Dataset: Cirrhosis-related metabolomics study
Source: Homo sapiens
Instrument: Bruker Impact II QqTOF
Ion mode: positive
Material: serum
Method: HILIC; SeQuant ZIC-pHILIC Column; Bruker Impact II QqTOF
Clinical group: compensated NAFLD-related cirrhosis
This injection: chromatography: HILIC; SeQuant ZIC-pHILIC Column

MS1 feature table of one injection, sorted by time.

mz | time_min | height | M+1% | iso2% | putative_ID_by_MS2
162.112 | 9.51 | 9.4e5 | - | - | C7H16NO3+
182.081 | 9.51 | 8.6e5 | 9 | - | C9H11NO3 [M+H]+
205.097 | 9.51 | 8.1e5 | 11 | - |
188.070 | 9.51 | 4.7e5 | 11 | - |
165.054 | 9.51 | 1.8e5 | - | - |
136.075 | 9.51 | 1.3e5 | - | - | C8H10NO+
123.044 | 9.51 | 3.1e4 | - | - |
258.110 | 9.51 | 2.9e4 | - | - |
229.154 | 9.51 | 2.4e4 | - | - |
104.071 | 9.51 | 1.8e4 | - | - |
118.065 | 9.51 | 7.9e3 | - | - |
585.271 | 9.51 | 7.7e3 | - | - |
385.160 | 9.51 | 3.7e3 | - | - |
114.066 | 9.56 | 3.7e5 | - | - |
246.206 | 9.56 | 1.8e5 | - | - |
198.097 | 9.56 | 1.5e5 | 9 | 2 |
180.086 | 9.56 | 5.8e4 | 9 | - |
163.060 | 9.56 | 2.7e4 | 7 | - |
145.049 | 9.56 | 1.5e4 | - | - |
85.028 | 9.56 | 5.3e3 | - | - |
132.076 | 9.62 | 1.0e5 | 5 | - |
132.066 | 9.62 | 5.2e4 | - | - |
162.076 | 9.62 | 5.8e3 | - | - |
104.107 | 9.68 | 1.4e6 | 7 | - |
207.206 | 9.68 | 2.7e4 | - | - |
83.060 | 9.73 | 2.6e3 | - | - |
129.066 | 9.77 | 7.8e4 | 8 | - | C5H9N2O2+
203.052 | 9.77 | 2.4e4 | 9 | - |
383.116 | 9.77 | 6.9e3 | 19 | - |
90.055 | 9.82 | 2.3e5 | 4 | - |
166.053 | 9.82 | 1.5e4 | - | - |
270.118 | 9.82 | 1.2e4 | - | - |
205.106 | 9.82 | 9.3e3 | - | - |
181.090 | 9.82 | 4.2e3 | - | - |
187.096 | 9.82 | 3.3e3 | - | - |
169.085 | 9.82 | 2.6e3 | - | - |
126.102 | 9.82 | 2.5e3 | - | - |
127.039 | 9.87 | 3.9e3 | - | - |
116.071 | 9.87 | 2.8e3 | - | - |
169.035 | 9.92 | 4.7e4 | 6 | - |
134.081 | 9.92 | 6.0e3 | - | - |
120.065 | 9.97 | 1.8e5 | 6 | 1 | C4H10NO3+
212.095 | 9.97 | 7.2e3 | - | - | C7H18NO4S+
168.076 | 10.02 | 5.6e4 | 10 | - |
102.055 | 10.02 | 3.1e4 | 4 | - |
74.060 | 10.02 | 2.7e4 | - | - |
142.047 | 10.02 | 8.1e3 | - | - |
169.058 | 10.15 | 1.4e4 | - | - |
205.129 | 10.18 | 2.9e3 | - | - |
147.076 | 10.23 | 6.8e5 | 6 | 1 |
130.049 | 10.23 | 4.5e5 | 6 | 1 | C5H8NO3+
84.044 | 10.23 | 2.3e4 | - | - |
101.071 | 10.23 | 1.9e4 | - | - |
118.061 | 10.28 | 2.3e4 | - | - |
203.052 | 10.28 | 1.2e4 | - | - |
198.097 | 10.28 | 1.2e4 | - | - |
163.060 | 10.28 | 4.7e3 | - | - |
794.566 | 10.28 | 3.7e3 | 77 | 49 |
132.102 | 10.28 | 3.1e3 | - | - |
177.043 | 10.28 | 3.0e3 | - | - |
497.060 | 10.28 | 3.0e3 | - | - |
76.039 | 10.33 | 5.9e4 | - | - |
713.066 | 10.33 | 1.5e4 | 25 | 84 |
212.095 | 10.33 | 1.2e4 | 8 | 7 | C7H18NO4S+
711.069 | 10.33 | 1.1e4 | - | - |
170.092 | 10.33 | 1.0e4 | - | - | C7H12N3O2+
607.060 | 10.33 | 8.8e3 | 48 | 50 |
605.064 | 10.33 | 8.7e3 | - | - |
660.063 | 10.33 | 7.9e3 | 12 | 75 |
717.059 | 10.33 | 7.2e3 | 12 | 38 |
709.072 | 10.33 | 6.7e3 | 23 | - |
658.066 | 10.33 | 6.5e3 | - | - |
606.063 | 10.33 | 5.7e3 | - | - |
185.081 | 10.33 | 4.6e3 | - | - |
116.070 | 10.33 | 4.3e3 | - | - |
603.067 | 10.33 | 4.2e3 | - | - |
656.067 | 10.33 | 3.8e3 | - | - |
499.057 | 10.33 | 3.5e3 | - | - |
179.040 | 10.33 | 3.4e3 | - | - |
604.067 | 10.33 | 3.2e3 | - | - |
792.570 | 10.33 | 3.1e3 | - | - |
664.059 | 10.33 | 2.9e3 | - | - |
113.107 | 10.33 | 2.6e3 | - | - |
791.571 | 10.33 | 2.6e3 | - | - |
130.108 | 10.38 | 1.4e5 | 5 | - | C4H12N5+
115.086 | 10.38 | 1.1e4 | - | - | C5H11N2O+
137.070 | 10.38 | 3.3e3 | - | - |
203.091 | 10.38 | 3.2e3 | - | - |
793.568 | 10.38 | 3.1e3 | - | - |
501.055 | 10.38 | 2.9e3 | - | - |
148.003 | 10.38 | 2.5e3 | - | - |
126.022 | 10.43 | 4.6e4 | 3 | 5 |
176.102 | 10.48 | 1.4e5 | 7 | - | C6H13N3O3 [M+H]+
159.076 | 10.48 | 1.0e5 | 8 | - |
133.060 | 10.48 | 2.4e4 | - | - |
113.071 | 10.48 | 5.9e3 | - | - |
87.055 | 10.48 | 3.3e3 | - | - |
148.060 | 10.58 | 7.1e5 | 6 | 1 | C5H9NO4 [M+H]+
130.049 | 10.58 | 1.7e5 | - | - |
102.055 | 10.58 | 5.4e4 | 5 | - |
84.044 | 10.58 | 2.5e4 | 7 | - |
131.034 | 10.58 | 3.0e3 | - | - |
106.050 | 10.63 | 3.3e4 | 4 | - |
170.042 | 10.63 | 4.9e3 | - | - |
248.124 | 10.63 | 2.8e3 | - | - | C9H18N3O5+
280.139 | 10.68 | 1.2e4 | 19 | - | C11H22NO7+
310.113 | 10.68 | 1.2e4 | - | - |
294.154 | 10.68 | 8.5e3 | 18 | - |
262.128 | 10.68 | 5.8e3 | 18 | - |
328.139 | 10.68 | 3.5e3 | 21 | - | C15H22NO7+
292.103 | 10.68 | 3.3e3 | - | - |
276.144 | 10.68 | 3.2e3 | 18 | - |
223.092 | 10.73 | 6.1e3 | - | - | C7H15N2O6+
288.074 | 10.73 | 5.0e3 | - | - |
205.082 | 10.73 | 4.9e3 | - | - | C7H13N2O5+
252.108 | 10.73 | 3.3e3 | - | - |
234.097 | 10.73 | 3.2e3 | - | - |
134.044 | 10.78 | 2.4e4 | 6 | - | C4H7NO4 [M+H]+
116.034 | 10.78 | 6.1e3 | - | - |
88.039 | 10.78 | 5.2e3 | - | - |
156.026 | 10.78 | 3.2e3 | - | - |
203.053 | 10.92 | 5.4e3 | 12 | - |
309.129 | 10.92 | 4.2e3 | - | - | C11H21N2O8+
198.097 | 10.95 | 3.2e3 | - | - |
241.031 | 12.05 | 6.4e3 | - | - | C6H12N2O4S2 [M+H]+
111.055 | 12.51 | 4.4e3 | - | - |
178.058 | 12.57 | 4.0e3 | - | - |
110.071 | 12.64 | 7.3e3 | - | - |
156.076 | 12.67 | 4.2e4 | 10 | - |
133.027 | 12.77 | 2.5e4 | - | - |
315.231 | 12.77 | 3.5e3 | 26 | - |
593.003 | 12.77 | 2.4e3 | - | - |
310.192 | 12.85 | 2.7e3 | - | - |
110.071 | 13.00 | 6.8e3 | - | - |
170.092 | 13.00 | 6.7e3 | - | - |
178.058 | 13.33 | 3.8e3 | - | - |
203.150 | 14.44 | 7.4e3 | - | - | C8H19N4O2+
189.159 | 14.56 | 1.1e4 | - | - |
175.144 | 14.77 | 5.6e3 | - | - | C8H19N2O2+
162.131 | 15.33 | 3.2e3 | - | - |
130.086 | 15.34 | 3.9e3 | - | - |
161.128 | 15.36 | 3.0e4 | - | - | C7H17N2O2+
83.021 | 15.73 | 2.5e3 | - | - |
309.165 | 15.75 | 6.9e3 | 23 | - |
295.149 | 15.96 | 4.3e3 | 16 | - | C11H23N2O7+
84.081 | 16.12 | 1.2e4 | - | - |
131.089 | 16.12 | 8.0e3 | 10 | - |
169.094 | 16.13 | 6.2e3 | - | - |
147.112 | 16.17 | 3.5e5 | 7 | 1 |
130.086 | 16.17 | 1.2e5 | - | - | C6H12NO2+
129.102 | 16.17 | 6.6e3 | - | - |
293.218 | 16.21 | 8.4e3 | 16 | - |
337.172 | 16.38 | 2.5e3 | - | - |
133.097 | 16.60 | 1.1e5 | 7 | - |
116.071 | 16.60 | 6.2e4 | 7 | - |
115.087 | 16.60 | 1.7e4 | 8 | - |
155.079 | 16.60 | 4.3e3 | - | - |
189.134 | 16.61 | 8.7e3 | - | - | C7H17N4O2+
265.186 | 16.61 | 5.6e3 | 18 | - | C10H25N4O4+
70.065 | 16.64 | 5.1e3 | - | - |
371.212 | 16.97 | 4.7e3 | - | - | C12H28N8NaO4+
371.211 | 16.98 | 4.6e3 | - | - | C12H28N8NaO4+
175.118 | 17.03 | 1.1e5 | 8 | 1 |
130.097 | 17.03 | 3.3e3 | - | - |
486.977 | 17.08 | 4.0e3 | - | - |
197.100 | 17.13 | 2.5e4 | 10 | - |
90.976 | 17.13 | 4.9e3 | - | - |
179.090 | 17.13 | 4.3e3 | - | - |
568.979 | 17.13 | 2.8e3 | - | - |
814.987 | 17.13 | 2.6e3 | - | - |
650.983 | 17.13 | 2.4e3 | - | - |
219.082 | 17.18 | 2.3e4 | 7 | - |
383.089 | 17.18 | 7.9e3 | 16 | - |
547.094 | 17.18 | 5.0e3 | 18 | - |
465.092 | 17.18 | 4.8e3 | 17 | - |
301.086 | 17.18 | 3.7e3 | - | - |
706.000 | 17.18 | 2.9e3 | - | - |
629.099 | 17.23 | 4.1e3 | - | - |
172.979 | 17.28 | 9.6e3 | 5 | - |
123.002 | 17.28 | 5.4e3 | - | - |
582.995 | 17.33 | 1.8e4 | 17 | - |
418.988 | 17.33 | 1.7e4 | 13 | 4 |
747.000 | 17.33 | 1.3e4 | 21 | - |
336.986 | 17.33 | 4.0e3 | - | - |
713.510 | 17.38 | 3.9e3 | - | - |
500.991 | 17.43 | 2.7e4 | 15 | 5 |
795.009 | 17.43 | 1.1e4 | 21 | - |
754.009 | 17.43 | 1.1e4 | 46 | - |
829.003 | 17.43 | 1.1e4 | 27 | - |
877.013 | 17.43 | 8.6e3 | - | - |
911.005 | 17.43 | 5.8e3 | - | - |
1000.519 | 17.43 | 2.9e3 | - | - |
597.512 | 17.43 | 2.8e3 | - | - |
979.695 | 17.43 | 2.4e3 | - | - |
966.024 | 17.48 | 1.1e4 | 26 | - |
843.521 | 17.48 | 1.1e4 | 144 | - |
672.006 | 17.48 | 7.5e3 | 41 | - |
966.526 | 17.48 | 6.0e3 | 17 | - |
1000.019 | 17.48 | 5.3e3 | 24 | - |
877.514 | 17.48 | 4.3e3 | 57 | - |
433.004 | 17.53 | 3.5e5 | 10 | 3 |
597.010 | 17.53 | 2.0e5 | 15 | 5 |
761.016 | 17.53 | 9.9e4 | 20 | 5 |
843.018 | 17.53 | 7.0e4 | 22 | 6 |
925.022 | 17.53 | 3.2e4 | 25 | 6 |
638.012 | 17.53 | 2.0e4 | 14 | - |
269.017 | 17.53 | 1.5e4 | - | - |
713.008 | 17.53 | 1.0e4 | - | - |
884.522 | 17.53 | 8.9e3 | 15 | - |
925.524 | 17.53 | 7.9e3 | 102 | - |
918.014 | 17.53 | 7.4e3 | 24 | - |
638.514 | 17.53 | 7.2e3 | - | - |
959.016 | 17.53 | 5.8e3 | 58 | - |
993.009 | 17.53 | 4.7e3 | - | - |
836.513 | 17.53 | 4.7e3 | 51 | - |
918.515 | 17.53 | 3.8e3 | 18 | - |
870.354 | 17.53 | 2.4e3 | - | - |
268.998 | 17.58 | 1.2e6 | 6 | 1 |
186.994 | 17.58 | 8.0e5 | 4 | 1 |
515.007 | 17.58 | 3.7e5 | 12 | 3 |
679.013 | 17.58 | 1.3e5 | 18 | 5 |
351.001 | 17.58 | 1.2e5 | 10 | - |
254.982 | 17.58 | 3.1e4 | 8 | 2 |
720.016 | 17.58 | 2.9e4 | 16 | - |
802.018 | 17.58 | 2.8e4 | 20 | - |
884.021 | 17.58 | 1.7e4 | 24 | - |
802.519 | 17.58 | 1.3e4 | 13 | - |
761.518 | 17.58 | 1.2e4 | 11 | - |
679.516 | 17.58 | 9.2e3 | 13 | - |
631.005 | 17.58 | 5.2e3 | - | - |
81.031 | 17.63 | 1.6e4 | - | - |
720.517 | 17.63 | 1.2e4 | 12 | - |
836.011 | 17.63 | 9.7e3 | 25 | - |
795.512 | 17.63 | 5.4e3 | 14 | - |
870.004 | 17.63 | 2.6e3 | 43 | - |
104.992 | 17.68 | 8.9e5 | 2 | 1 |
664.997 | 17.73 | 1.6e4 | 18 | - |
788.002 | 17.78 | 3.0e3 | - | - |
810.004 | 17.93 | 2.7e3 | - | - |
687.001 | 17.93 | 2.6e3 | - | - |
769.003 | 17.93 | 2.4e3 | - | - |
284.972 | 18.02 | 5.5e4 | 9 | 8 |
202.969 | 18.02 | 4.2e4 | 4 | 8 |
530.981 | 18.02 | 3.3e4 | 15 | 12 |
448.978 | 18.02 | 3.0e4 | 13 | 10 |
612.985 | 18.02 | 2.1e4 | 16 | 11 |
366.975 | 18.02 | 1.3e4 | 12 | 12 |
694.987 | 18.02 | 1.3e4 | 22 | - |
776.990 | 18.02 | 8.5e3 | 30 | - |
858.992 | 18.02 | 5.5e3 | - | - |
762.975 | 18.02 | 4.1e3 | 25 | - |
844.978 | 18.02 | 2.9e3 | 33 | - |
120.966 | 18.07 | 4.8e4 | 3 | 9 |
598.968 | 18.07 | 5.6e3 | 22 | 13 |
434.963 | 18.07 | 5.6e3 | 12 | 13 |
680.971 | 18.07 | 4.9e3 | 23 | 20 |
874.964 | 18.07 | 2.7e3 | - | - |
546.955 | 18.12 | 1.4e4 | 15 | 21 |
464.952 | 18.12 | 1.3e4 | 13 | 17 |
628.958 | 18.12 | 9.6e3 | 18 | - |
516.965 | 18.12 | 8.3e3 | 14 | 17 |
710.961 | 18.12 | 7.0e3 | 22 | - |
270.956 | 18.12 | 5.8e3 | - | - |
792.963 | 18.12 | 3.9e3 | 38 | - |
696.947 | 18.12 | 3.0e3 | 22 | - |
614.943 | 18.17 | 4.6e3 | 16 | - |
300.946 | 18.22 | 1.5e4 | 8 | 19 |
532.940 | 18.22 | 5.7e3 | 19 | 21 |
726.934 | 18.22 | 2.9e3 | 26 | 33 |
712.918 | 18.22 | 2.4e3 | - | - |
382.949 | 18.27 | 7.1e3 | 11 | 16 |
562.929 | 18.27 | 6.3e3 | 14 | 29 |
480.926 | 18.27 | 5.2e3 | 17 | 26 |
450.937 | 18.27 | 4.4e3 | 15 | 16 |
644.932 | 18.27 | 4.3e3 | 19 | 32 |
630.917 | 18.27 | 2.8e3 | 26 | 33 |
218.942 | 18.31 | 1.6e4 | 6 | 16 |
316.920 | 18.31 | 5.8e3 | - | - |
548.913 | 18.31 | 4.8e3 | 14 | 26 |
578.903 | 18.31 | 2.6e3 | - | - |
136.940 | 18.36 | 7.0e4 | 3 | 14 |
398.923 | 18.36 | 4.3e3 | - | - |
286.930 | 18.36 | 4.0e3 | - | - |
302.904 | 18.36 | 2.8e3 | - | - |
466.910 | 18.40 | 3.2e3 | - | - |
122.924 | 18.45 | 6.3e3 | - | - |
234.917 | 18.49 | 3.5e3 | - | - |
156.042 | 18.61 | 3.0e3 | - | - |
118.086 | 22.11 | 3.8e3 | - | - |
83.021 | 23.57 | 7.1e3 | - | - |
228.195 | 27.77 | 7.8e3 | - | - | C13H26NO2+
250.177 | 27.79 | 2.8e3 | 24 | - |
393.240 | 28.70 | 2.5e3 | 27 | - |
73.065 | 29.36 | 3.1e3 | - | - |
272.969 | 29.71 | 2.4e3 | - | - |
